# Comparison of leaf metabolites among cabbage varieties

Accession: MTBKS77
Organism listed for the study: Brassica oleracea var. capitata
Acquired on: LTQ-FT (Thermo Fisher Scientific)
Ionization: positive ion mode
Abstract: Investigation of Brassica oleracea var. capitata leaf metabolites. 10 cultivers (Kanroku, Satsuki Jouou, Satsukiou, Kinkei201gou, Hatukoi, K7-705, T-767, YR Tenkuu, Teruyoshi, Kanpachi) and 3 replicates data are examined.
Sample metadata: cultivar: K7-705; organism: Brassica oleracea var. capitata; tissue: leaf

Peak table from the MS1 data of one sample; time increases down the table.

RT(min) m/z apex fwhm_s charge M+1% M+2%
42.48 739.417 1.2e4 19 - - -
42.48 767.486 1.1e4 32 - - -
42.48 709.467 9.9e3 59 - - -
42.48 1125.605 9.7e3 15 - - -
42.51 379.044 1.5e4 19 - - -
42.51 379.029 1.2e4 75 - - -
42.51 464.130 1.1e4 9 - - -
42.51 1102.619 9.7e3 15 - - -
42.51 852.546 9.2e3 17 - - -
42.54 1319.767 1.4e4 19 - - -
42.54 683.465 1.3e4 67 - - -
42.54 836.523 9.9e3 17 - - -
42.58 309.998 2.9e4 49 - - -
42.58 609.238 1.3e4 11 - - -
42.58 702.536 9.8e3 65 - - -
42.58 1120.659 8.9e3 19 - - -
42.58 324.207 8.1e3 15 - - -
42.61 1123.717 2.1e4 17 - - -
42.61 253.086 1.7e4 11 - - -
42.61 1101.632 1.5e4 69 - - -
42.64 851.549 3.1e4 147 - - -
42.64 308.000 2.4e4 9 - - -
42.64 249.206 1.8e4 23 - - -
42.64 712.488 1.5e4 65 - - -
42.64 707.434 1.4e4 58 - - -
42.64 685.426 1.1e4 111 - - -
42.64 811.442 8.7e3 24 - - -
42.67 266.232 4.0e4 32 - - -
42.67 747.518 1.9e4 172 - - -
42.67 710.469 1.3e4 24 - - -
42.70 685.466 2.6e4 35 - - -
42.70 378.018 1.3e4 34 - - -
42.73 376.021 2.1e4 8 - - -
42.73 610.296 1.4e4 20 - - -
42.73 712.467 1.1e4 76 - - -
42.73 224.186 1.1e4 30 - - -
42.73 391.284 8.6e3 11 - - -
42.76 495.114 1.9e4 124 - - -
42.76 711.483 1.7e4 30 - - -
42.76 833.541 1.5e4 30 - - -
42.76 1153.153 1.5e4 9 - - -
42.76 540.595 1.1e4 50 3 70 -
42.80 380.039 2.2e4 13 - - -
42.80 709.496 1.9e4 15 - - -
42.80 376.021 1.4e4 11 - - -
42.80 711.513 1.3e4 13 - - -
42.80 743.451 1.1e4 50 - - -
42.83 574.491 3.7e4 337 - - -
42.83 1139.572 1.4e4 19 - - -
42.83 223.597 1.4e4 26 - - -
42.83 583.415 1.1e4 13 - - -
42.83 710.452 1.1e4 17 - - -
42.83 687.526 8.5e3 17 - - -
42.86 621.271 3.2e4 65 - - -
42.86 852.562 2.2e4 45 - - -
42.86 609.270 2.0e4 15 - - -
42.86 1118.795 1.3e4 137 - - -
42.86 826.559 1.3e4 17 - - -
42.86 657.266 9.6e3 24 - - -
42.86 709.511 8.7e3 91 - - -
42.89 309.997 2.4e4 85 - - -
42.89 1101.617 1.6e4 19 - - -
42.89 1295.763 1.4e4 13 - - -
42.89 608.268 1.0e4 35 - - -
42.92 1103.704 4.6e4 953 - - -
42.92 522.355 4.1e4 19 - - -
42.92 253.086 1.9e4 24 - - -
42.92 1219.780 1.5e4 77 - - -
42.92 686.498 1.5e4 35 - - -
42.95 746.507 1.6e4 31 - - -
42.95 379.047 8.8e3 22 - - -
42.98 551.853 1.8e4 83 - - -
42.98 612.207 9.3e3 24 - - -
43.01 327.271 2.1e4 68 - - -
43.01 1119.768 1.6e4 52 - - -
43.01 598.491 1.5e4 69 - - -
43.01 1102.617 9.4e3 22 - - -
43.01 236.187 8.0e3 11 - - -
43.04 780.545 1.8e4 47 - - -
43.04 545.944 1.4e4 46 - - -
43.04 834.486 1.0e4 13 - - -
43.07 266.232 4.1e4 13 - - -
43.07 745.465 1.1e4 69 - - -
43.07 724.458 7.9e3 17 - - -
43.10 701.474 1.3e4 15 - - -
43.10 622.275 1.3e4 28 - - -
43.10 726.472 1.1e4 15 - - -
43.10 746.470 1.1e4 32 - - -
43.14 730.539 1.5e4 15 - - -
43.17 1123.718 2.7e4 11 - - -
43.17 308.000 2.7e4 9 - - -
43.17 493.117 2.0e4 106 - - -
43.17 853.564 8.3e3 29 - - -
43.20 382.029 3.3e4 54 - - -
43.23 695.465 3.0e4 297 - - -
43.23 480.157 1.9e4 37 - - -
43.23 1060.512 1.5e4 26 - - -
43.23 824.544 1.0e4 24 - - -
43.26 253.086 1.8e4 26 - - -
43.26 235.174 1.4e4 59 - - -
